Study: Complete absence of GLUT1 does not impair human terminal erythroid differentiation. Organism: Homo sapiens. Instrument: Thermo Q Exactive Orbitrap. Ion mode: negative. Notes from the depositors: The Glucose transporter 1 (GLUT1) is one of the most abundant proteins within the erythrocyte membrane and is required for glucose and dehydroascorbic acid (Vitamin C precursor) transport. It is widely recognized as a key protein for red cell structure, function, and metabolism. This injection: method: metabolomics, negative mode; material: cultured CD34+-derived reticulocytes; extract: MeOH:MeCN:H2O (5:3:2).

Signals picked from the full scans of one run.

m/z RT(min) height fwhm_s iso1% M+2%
274.3526 3.82 2.0e4 5 - -
132.9220 3.82 1.6e4 8 - -
154.9739 3.82 1.3e4 10 - -
80.0101 3.82 1.2e4 9 - -
218.8517 3.82 1.1e4 12 - -
118.8981 3.82 1.0e4 8 - -
259.9202 3.82 9.0e3 8 - -
286.9338 3.82 8.1e3 12 - -
152.9380 3.82 7.9e3 7 - -
108.0201 3.82 7.8e3 6 - -
218.8979 3.82 7.0e3 3 - -
184.9847 3.82 5.9e3 10 - -
318.8479 3.82 5.7e3 5 - -
217.8533 3.82 4.2e4 13 - -
264.9518 3.82 3.7e4 9 - -
314.3358 3.82 3.2e4 8 - -
527.9706 3.82 9.2e3 8 - -
312.9082 3.82 7.1e3 8 - -
150.9876 3.82 6.2e3 7 - -
230.9160 3.82 6.2e3 5 - -
261.0595 3.83 5.1e3 11 - -
191.0188 3.84 5.0e4 12 - -
137.9949 3.84 2.1e4 8 - -
139.9742 3.84 1.7e4 7 - -
166.9740 3.84 1.3e4 8 - -
150.8883 3.84 1.3e4 15 - -
95.9841 3.84 1.3e4 8 - -
123.9791 3.84 9.2e3 9 - -
180.9510 3.84 7.2e3 6 - -
178.8873 3.84 5.9e3 14 - -
161.0991 3.85 2.3e4 10 - -
154.8832 3.85 1.6e4 8 - -
166.9825 3.85 1.3e4 11 - -
190.0173 3.85 1.0e4 11 - -
96.9759 3.85 7.6e3 9 - -
90.9343 3.85 5.6e3 6 - -
134.9241 3.85 5.1e3 8 - -
138.9862 3.85 5.0e3 12 - -
170.9010 3.85 4.7e3 6 - -
105.0178 3.85 4.2e3 4 - -
270.8886 3.85 3.9e3 9 - -
275.9349 3.86 4.9e3 6 - -
198.9534 3.87 4.8e4 11 - -
158.9241 3.87 2.2e4 10 - -
256.8460 3.87 1.5e4 16 - -
257.9245 3.87 1.2e4 9 - -
234.9133 3.87 1.2e4 7 - -
365.3098 3.87 1.1e4 6 - -
394.8673 3.87 1.1e4 11 - -
321.0806 3.87 9.3e3 8 - -
202.9383 3.87 7.9e3 7 - -
298.8651 3.87 6.7e3 7 - -
211.9992 3.87 5.9e3 15 - -
335.9019 3.87 4.7e3 7 - -
175.9454 3.87 4.7e3 7 - -
324.8769 3.87 4.5e3 6 - -
336.8984 3.87 1.7e4 10 23 78
256.9020 3.87 1.7e4 10 - -
274.8720 3.87 1.5e4 7 - -
394.3019 3.87 9.3e3 8 - -
136.8972 3.87 9.2e3 2 - -
339.0026 3.87 7.7e3 9 - -
116.9580 3.87 6.5e3 7 - -
438.8041 3.87 5.2e3 4 - -
254.8095 3.87 5.2e3 6 - -
319.0438 3.87 4.1e3 7 - -
234.3691 3.87 3.9e3 4 - -
256.8954 3.87 3.8e3 4 - -
178.8833 3.88 2.5e4 9 - -
154.9271 3.88 1.9e4 14 - -
236.8868 3.88 1.6e4 13 - -
197.9571 3.88 1.5e4 10 - -
194.9456 3.88 8.9e3 8 - -
340.9238 3.88 8.4e3 11 - -
236.9026 3.88 7.7e3 8 - -
296.8198 3.88 5.5e3 8 - -
181.9462 3.88 5.3e3 9 - -
540.3305 3.88 4.5e3 6 - -
189.0296 3.88 4.4e3 6 - -
215.0918 3.88 3.8e3 5 - -
198.9171 3.89 1.2e4 11 - -
277.9310 3.89 5.7e3 7 - -
278.9203 3.89 5.0e3 7 - -
125.8986 3.89 4.7e3 5 - -
144.0653 3.89 4.2e3 10 - -
139.9855 3.89 4.2e3 3 - -
224.0315 3.89 3.7e3 9 - -
273.8830 3.90 1.6e4 12 - -
216.9278 3.90 8.8e3 10 - -
252.9239 3.90 8.4e3 6 - -
276.8613 3.90 7.4e3 6 - -
254.9130 3.90 5.9e3 5 - -
158.9492 3.90 5.3e3 8 - -
157.9200 3.90 5.2e3 15 - -
199.9460 3.90 5.1e3 7 - -
100.9656 3.90 4.9e3 6 - -
294.8309 3.91 3.7e4 11 27 13
276.9313 3.91 2.2e4 10 - -
106.0395 3.91 1.2e4 6 - -
197.8942 3.91 1.0e4 9 - -
156.9240 3.91 6.1e3 11 - -
196.9282 3.91 6.0e3 10 - -
276.8948 3.91 5.8e3 8 - -
350.8604 3.91 5.3e3 9 - -
212.8488 3.91 4.9e3 7 - -
395.8675 3.91 4.9e3 7 - -
124.0390 3.91 4.7e3 9 - -
183.1017 3.91 3.9e3 7 - -
136.9608 3.91 3.6e3 11 - -
238.8353 3.92 8.2e3 12 - -
260.9100 3.92 7.0e3 7 - -
211.0395 3.92 3.9e3 4 - -
334.8236 3.92 4.6e3 5 - -
167.0190 3.94 2.4e3 3 - -
136.8973 3.95 6.0e3 4 - -
521.0823 3.95 5.3e3 9 - -
380.8283 3.95 4.2e3 4 - -
266.9417 3.95 3.7e3 8 - -
112.0025 3.95 2.4e3 6 - -
280.9573 3.96 6.0e3 12 - -
746.1378 3.96 4.8e3 9 - -
257.8462 3.96 3.8e3 8 - -
683.1722 3.96 3.6e3 4 - -
172.8886 3.97 5.0e3 9 - -
240.0635 3.97 4.1e3 5 - -
278.9317 3.97 3.7e3 10 - -
318.8765 3.97 3.6e3 3 - -
176.8866 3.97 3.5e3 12 - -
177.8879 3.97 2.8e3 4 - -
278.8840 3.98 4.2e3 9 - -
278.8279 3.98 3.4e3 10 - -
314.9279 3.98 3.0e3 3 - -
158.0811 3.98 2.5e3 5 - -
164.9595 3.98 2.3e3 3 - -
178.9717 3.99 2.4e4 17 - -
320.8613 3.99 6.7e3 11 - -
127.0135 3.99 4.0e3 7 - -
96.9206 3.99 2.8e3 4 - -
127.0386 3.99 2.7e3 4 - -
68.9941 3.99 2.7e3 4 - -
105.0178 3.99 2.1e3 4 - -
68.0126 3.99 2.0e3 4 - -
118.9501 3.99 9.8e3 16 - -
184.9150 3.99 6.4e3 10 - -
248.9729 3.99 3.1e3 7 - -
448.0040 3.99 3.1e3 8 - -
260.9756 3.99 3.0e3 15 - -
596.1012 3.99 2.6e3 4 - -
156.9198 4.00 4.0e4 19 - -
91.0204 4.00 1.8e4 35 - -
196.8682 4.00 1.0e4 9 - -
262.9550 4.00 7.6e3 8 - -
198.9307 4.00 7.3e3 18 - -
198.8915 4.00 4.3e3 8 - -
196.9825 4.00 3.7e3 9 - -
121.9426 4.00 3.7e3 12 - -
123.0074 4.00 3.3e3 7 - -
198.8653 4.00 2.7e3 10 - -
308.9158 4.00 2.7e3 9 - -
100.9841 4.01 2.3e4 13 - -
138.9975 4.01 7.1e3 7 - -
260.8484 4.01 4.7e3 10 - -
178.9783 4.01 3.6e3 10 - -
179.9021 4.01 2.8e3 12 - -
302.8334 4.01 1.9e3 7 - -
146.9647 4.02 1.4e4 13 - -
200.9538 4.02 1.1e4 9 - -
104.9523 4.02 1.1e4 11 - -
182.9877 4.02 8.4e3 10 - -
164.9770 4.02 8.3e3 8 - -
236.8611 4.02 5.2e3 12 - -
420.9328 4.02 4.8e3 7 - -
186.9380 4.02 4.7e3 10 - -
158.9430 4.02 3.3e3 7 - -
244.8973 4.02 3.1e3 12 - -
207.9445 4.02 2.8e3 13 - -
246.9809 4.03 5.3e4 8 - -
181.0084 4.03 3.7e4 9 - -
286.9736 4.03 2.9e4 8 - -
166.9927 4.03 2.9e4 11 - -
180.9252 4.03 2.6e4 9 - -
178.9020 4.03 2.3e4 10 - -
222.9362 4.03 2.2e4 8 - -
272.9580 4.03 2.1e4 10 - -
164.9559 4.03 1.9e4 18 - -
334.8961 4.03 1.7e4 8 - -
220.9439 4.03 1.7e4 8 - -
262.9290 4.03 1.6e4 7 - -
314.9687 4.03 1.6e4 9 - -
352.9455 4.03 1.4e4 8 - -
118.9681 4.03 1.4e4 12 - -
122.9661 4.03 1.3e4 10 - -
260.9055 4.03 1.3e4 9 - -
338.9296 4.03 1.2e4 8 - -
286.9163 4.03 1.2e4 9 - -
160.9343 4.03 1.2e4 12 - -
208.9204 4.03 1.1e4 9 - -
282.9578 4.03 1.1e4 7 - -
286.8904 4.03 1.0e4 7 - -
268.9421 4.03 1.0e4 8 - -
143.9901 4.03 1.0e4 10 - -
206.9282 4.03 9.9e3 10 - -
248.9391 4.03 8.8e3 9 - -
182.9223 4.03 8.6e3 9 - -
240.9460 4.03 7.8e3 12 - -
368.9765 4.03 7.4e3 8 - -
302.9162 4.03 7.1e3 8 - -
290.9243 4.03 6.8e3 10 - -
272.9005 4.03 6.7e3 10 - -
223.0198 4.03 6.5e3 6 - -
224.9332 4.03 6.3e3 9 - -
288.9009 4.03 5.7e3 8 - -
248.8947 4.03 4.6e3 6 - -
263.0124 4.03 4.6e3 7 - -
221.9130 4.03 4.3e3 8 - -
291.0074 4.03 4.3e3 6 - -
258.9129 4.03 4.1e3 8 - -
288.8875 4.03 4.0e3 12 - -
156.9638 4.03 4.0e3 10 - -
164.9629 4.03 3.9e3 7 - -
354.9038 4.03 3.8e3 9 - -
210.9175 4.03 3.6e3 9 - -
396.9715 4.03 3.6e3 10 - -
350.8389 4.03 3.5e3 9 - -
186.9286 4.03 3.3e3 10 - -
226.9309 4.03 3.1e3 8 - -
218.8948 4.03 3.1e3 11 - -
128.9581 4.03 3.1e3 25 - -
312.8622 4.03 2.9e3 14 - -
278.9031 4.03 2.8e3 11 - -
300.8411 4.03 2.7e3 6 - -
366.8701 4.03 2.5e3 5 - -
386.9429 4.03 2.4e3 7 - -
264.8556 4.03 2.3e3 9 - -
218.9184 4.03 2.1e3 5 - -
266.9052 4.03 2.0e3 5 - -
228.9313 4.04 5.5e4 8 - -
190.9541 4.04 5.4e4 10 - -
232.9651 4.04 4.7e4 10 - -
270.9423 4.04 3.9e4 7 - -
188.9384 4.04 3.5e4 6 - -
220.9130 4.04 3.1e4 10 - -
310.9349 4.04 2.7e4 7 - -
206.8972 4.04 2.4e4 12 - -
176.9826 4.04 2.4e4 15 - -
256.9265 4.04 2.0e4 10 - -
268.9243 4.04 2.0e4 8 - -
244.9629 4.04 1.8e4 8 - -
376.9066 4.04 1.6e4 6 - -
244.8744 4.04 1.6e4 9 - -
294.9034 4.04 1.5e4 8 - -
296.9191 4.04 1.3e4 7 - -
152.9769 4.04 1.2e4 12 - -
328.9842 4.04 1.1e4 9 - -
178.9330 4.04 1.1e4 9 - -
246.8976 4.04 1.0e4 9 - -
304.9398 4.04 9.3e3 8 - -
220.9181 4.04 8.8e3 10 - -
129.9744 4.04 8.2e3 11 - -
416.8991 4.04 7.9e3 6 - -
352.8628 4.04 7.7e3 6 - -
248.9133 4.04 7.4e3 10 - -
209.0036 4.04 7.3e3 9 - -
354.9610 4.04 7.0e3 10 - -
392.8807 4.04 6.5e3 5 - -
368.8932 4.04 6.3e3 5 - -
300.9528 4.04 5.8e3 11 - -
198.9650 4.04 5.3e3 13 - -
206.9491 4.04 4.7e3 6 - -
238.8845 4.04 4.6e3 6 - -
416.8418 4.04 4.4e3 4 - -
202.9518 4.04 4.3e3 7 - -
184.9491 4.04 4.1e3 5 - -
314.8855 4.04 4.0e3 6 - -
159.9380 4.04 3.8e3 13 - -
330.8980 4.04 3.5e3 6 - -
392.8548 4.04 3.4e3 7 - -
302.8644 4.04 3.4e3 7 - -
410.9871 4.04 3.4e3 6 - -
444.8940 4.04 3.4e3 6 - -
344.9580 4.04 3.2e3 7 - -
396.8883 4.04 3.1e3 9 - -
289.9482 4.04 2.8e3 12 - -
305.0230 4.04 2.7e3 5 - -
249.9554 4.04 2.6e3 11 - -
280.8509 4.04 2.5e3 6 - -
426.9351 4.04 2.3e3 4 - -
354.8776 4.04 2.0e3 4 - -
240.8809 4.04 2.0e3 6 - -
204.9125 4.05 1.6e4 10 - -
244.9054 4.05 1.5e4 10 - -
400.8678 4.05 1.1e4 7 - -
230.9471 4.05 8.7e3 8 - -
108.0052 4.05 8.0e3 8 - -
284.8671 4.05 7.2e3 9 - -
350.8699 4.05 6.5e3 7 - -
258.9422 4.05 6.2e3 9 - -
434.9484 4.05 5.4e3 6 - -
482.8707 4.05 5.2e3 6 - -
142.9949 4.05 4.3e3 7 - -
312.8932 4.05 4.3e3 9 - -
264.9262 4.05 4.2e3 8 - -
248.9965 4.05 4.0e3 7 - -
330.9999 4.05 3.7e3 9 - -
324.9138 4.05 3.6e3 8 - -
330.9164 4.05 3.5e3 7 - -
410.9041 4.05 3.5e3 5 - -
549.9523 4.05 3.4e3 10 - -
345.0153 4.05 3.4e3 6 - -
247.9375 4.05 3.3e3 8 - -
113.9875 4.05 3.3e3 13 - -
372.9269 4.05 3.2e3 4 - -
234.9235 4.05 2.9e3 5 - -
402.8832 4.05 2.8e3 9 - -
460.9254 4.05 2.7e3 8 - -
474.9407 4.05 2.7e3 5 - -
284.8981 4.05 2.6e3 7 - -
344.8750 4.05 2.6e3 7 - -
177.8879 4.05 2.4e3 10 - -
306.9369 4.05 2.4e3 4 - -
147.0268 4.05 2.3e3 10 - -
102.9553 4.05 2.9e4 11 - -
326.9087 4.05 1.0e4 7 - -
310.8775 4.05 9.0e3 8 - -
392.9380 4.05 8.4e3 8 - -
328.9009 4.05 6.5e3 7 - -
378.9221 4.05 6.3e3 10 - -
128.0032 4.05 5.8e3 11 - -
458.9096 4.05 5.3e3 8 - -
302.9475 4.05 5.2e3 8 - -
326.8777 4.05 5.1e3 8 - -
368.9191 4.05 4.7e3 8 - -
194.9878 4.05 4.5e3 13 - -
222.9153 4.05 3.2e3 7 - -
450.9225 4.05 3.0e3 5 - -
168.9719 4.05 2.9e3 9 - -
378.8647 4.05 2.9e3 6 - -
522.8053 4.05 2.8e3 4 - -
342.9090 4.05 2.5e3 9 - -
330.9425 4.05 2.5e3 12 - -
382.9558 4.05 2.4e3 5 - -
182.9667 4.05 2.1e3 4 - -
129.0040 4.05 2.1e3 4 - -
218.9493 4.06 1.6e4 11 - -
99.9241 4.06 1.3e4 16 - -
150.9613 4.06 5.8e3 11 - -
362.8910 4.06 5.6e3 9 - -
144.9741 4.06 3.7e3 9 - -
354.8594 4.06 3.0e3 10 - -
128.9791 4.06 2.3e3 9 - -
522.8635 4.06 2.2e3 3 - -
436.9642 4.06 1.7e3 7 - -
222.9418 4.06 1.6e3 4 - -
134.9717 4.07 1.7e4 29 - -
262.8717 4.07 4.2e3 9 - -
254.9261 4.07 3.1e3 12 - -
247.9843 4.07 3.1e3 12 - -
118.0396 4.07 2.6e3 33 - -
162.9668 4.08 1.7e4 34 - -
344.9318 4.08 6.9e3 8 - -
224.9153 4.08 3.6e3 10 - -
191.1068 4.08 2.6e3 4 - -
234.9808 4.08 2.6e3 6 - -
144.9222 4.08 2.0e3 8 - -
242.8668 4.08 1.8e3 5 - -
157.0107 4.09 3.1e3 23 - -
350.9451 4.09 2.8e3 9 - -
276.9084 4.09 2.1e3 4 - -
288.9320 4.10 3.3e3 8 - -
115.0022 4.10 2.3e3 8 - -
207.8973 4.11 2.5e3 14 - -
302.9393 4.11 1.7e3 3 - -
116.0703 4.11 1.7e3 3 - -
372.9269 4.13 1.9e3 6 - -
131.0156 4.13 1.7e3 6 - -
110.9685 4.13 1.4e3 3 - -
201.0247 4.14 1.9e3 3 - -
106.0395 4.15 1.3e4 9 - -
176.9483 4.15 2.4e3 6 - -
180.8894 4.15 1.9e3 9 - -
91.0274 4.15 1.9e3 17 - -
805.1042 4.15 1.8e3 4 - -
90.0082 4.16 2.1e3 16 - -
817.1583 4.16 1.4e3 3 - -
230.0455 4.16 1.7e3 5 - -
351.2028 4.17 2.2e3 7 - -
247.1701 4.17 2.0e3 4 - -
804.1057 4.17 1.9e3 3 - -
731.1780 4.17 1.6e3 3 - -
597.0980 4.17 1.4e3 4 - -
141.0696 4.18 1.4e3 3 - -
83.0486 4.19 1.8e3 5 - -
192.9256 4.19 1.7e3 5 - -
375.2937 4.19 1.7e3 8 - -
274.8628 4.20 2.3e3 6 - -
158.0892 4.21 1.9e3 6 - -
99.0436 4.21 1.5e3 3 - -
247.9375 4.21 1.3e3 3 - -
116.0702 4.22 2.3e3 6 - -
125.0230 4.22 2.2e3 10 - -
